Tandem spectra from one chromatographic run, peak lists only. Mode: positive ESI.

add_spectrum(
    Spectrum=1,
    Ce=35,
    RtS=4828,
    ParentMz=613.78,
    peak_list=[(279.218, 23), (313.972, 36), (489.525, 50), (492.375, 39), (551.843, 76), (554.388, 14), (568.618, 66), (583.823, 91), (595.280, 100), (596.453, 50)]
)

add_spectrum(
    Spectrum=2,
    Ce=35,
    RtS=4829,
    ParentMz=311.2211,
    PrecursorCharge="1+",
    peak_list=[(151.058, 3), (177.151, 2), (211.221, 5), (251.312, 4), (253.097, 7), (265.029, 7), (275.212, 15), (293.168, 100)]
)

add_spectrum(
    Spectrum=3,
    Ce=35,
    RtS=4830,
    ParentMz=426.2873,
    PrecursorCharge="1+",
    peak_list=[(206.939, 2), (209.017, 2), (265.301, 3), (266.983, 10), (281.216, 8), (285.199, 2), (314.293, 2), (331.140, 7), (340.278, 3), (352.149, 5), (359.326, 2), (366.295, 13), (367.993, 6), (373.012, 3), (374.665, 8), (377.464, 3), (380.063, 9), (381.259, 5), (390.061, 2), (391.040, 7), (395.363, 5), (408.125, 100), (409.408, 4), (416.990, 13), (417.740, 3)]
)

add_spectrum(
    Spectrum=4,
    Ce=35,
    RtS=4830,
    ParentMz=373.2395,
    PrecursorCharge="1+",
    peak_list=[(121.022, 3), (128.899, 2), (143.064, 2), (160.897, 4), (172.936, 7), (183.151, 4), (193.225, 3), (197.142, 4), (201.110, 10), (224.258, 4), (225.117, 3), (231.141, 5), (233.121, 5), (265.167, 10), (279.320, 64), (281.183, 29), (289.123, 3), (299.360, 3), (324.263, 5), (327.314, 4), (337.412, 8), (338.404, 7), (341.226, 4), (349.014, 4), (349.806, 2), (354.785, 17), (355.388, 100), (356.769, 5)]
)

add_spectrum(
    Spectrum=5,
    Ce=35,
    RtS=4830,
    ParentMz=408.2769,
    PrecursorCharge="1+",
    peak_list=[(139.119, 4), (141.888, 4), (146.853, 5), (174.801, 8), (201.155, 4), (257.088, 6), (264.957, 21), (267.112, 5), (292.347, 8), (295.032, 7), (297.224, 14), (299.326, 4), (303.163, 7), (333.752, 12), (336.240, 5), (341.253, 52), (344.007, 4), (355.180, 5), (359.268, 14), (362.183, 19), (363.231, 4), (367.228, 23), (370.981, 5), (372.845, 29), (384.732, 4), (389.245, 5), (390.255, 100), (391.091, 34)]
)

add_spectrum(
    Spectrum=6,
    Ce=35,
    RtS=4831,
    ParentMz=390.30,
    peak_list=[(341.340, 100), (355.091, 6), (359.148, 15), (372.081, 4), (372.990, 3)]
)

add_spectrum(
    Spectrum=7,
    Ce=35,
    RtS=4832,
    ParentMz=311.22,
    peak_list=[(169.002, 2), (180.985, 2), (195.006, 2), (197.110, 3), (211.170, 4), (228.978, 2), (236.812, 2), (251.146, 4), (253.058, 6), (275.229, 13), (293.257, 100)]
)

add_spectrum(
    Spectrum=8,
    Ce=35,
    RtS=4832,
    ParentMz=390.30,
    peak_list=[(341.243, 100), (355.293, 5), (359.215, 18), (373.103, 3)]
)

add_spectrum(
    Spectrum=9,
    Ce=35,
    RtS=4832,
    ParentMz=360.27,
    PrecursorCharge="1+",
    peak_list=[(140.976, 4), (150.866, 5), (165.146, 8), (177.046, 6), (179.089, 5), (182.819, 5), (189.239, 5), (191.144, 7), (193.104, 11), (223.276, 6), (235.211, 11), (249.096, 7), (251.176, 7), (252.296, 8), (264.936, 7), (266.324, 8), (269.279, 6), (275.213, 23), (293.218, 18), (307.036, 5), (309.045, 10), (310.330, 4), (311.142, 11), (319.070, 9), (325.242, 6), (329.009, 13), (342.331, 100), (343.133, 21)]
)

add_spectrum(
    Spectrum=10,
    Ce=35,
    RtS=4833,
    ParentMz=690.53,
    peak_list=[(366.200, 16), (416.659, 45), (435.388, 66), (437.394, 75), (463.661, 45), (483.204, 16), (568.936, 9), (582.185, 38), (627.502, 35), (629.162, 69), (640.827, 31), (645.472, 34), (646.409, 19), (654.438, 13), (671.838, 100), (672.452, 28)]
)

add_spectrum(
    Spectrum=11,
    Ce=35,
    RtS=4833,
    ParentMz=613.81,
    peak_list=[(225.007, 27), (405.360, 47), (412.975, 6), (435.275, 8), (457.150, 22), (460.081, 17), (499.261, 10), (504.687, 68), (529.325, 21), (550.211, 14), (551.421, 16), (554.936, 62), (555.675, 4), (557.595, 7), (564.121, 11), (577.484, 44), (595.183, 10), (596.090, 100)]
)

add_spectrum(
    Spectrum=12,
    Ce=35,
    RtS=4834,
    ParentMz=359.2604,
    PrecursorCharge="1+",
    peak_list=[(152.068, 2), (161.133, 5), (197.209, 3), (227.162, 2), (251.178, 6), (341.391, 100)]
)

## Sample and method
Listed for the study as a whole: food metagenome, blank sample
Mass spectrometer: LTQ-FT (Thermo Fisher Scientific)
Sample: organism: food metagenome; food: Yogurt
Data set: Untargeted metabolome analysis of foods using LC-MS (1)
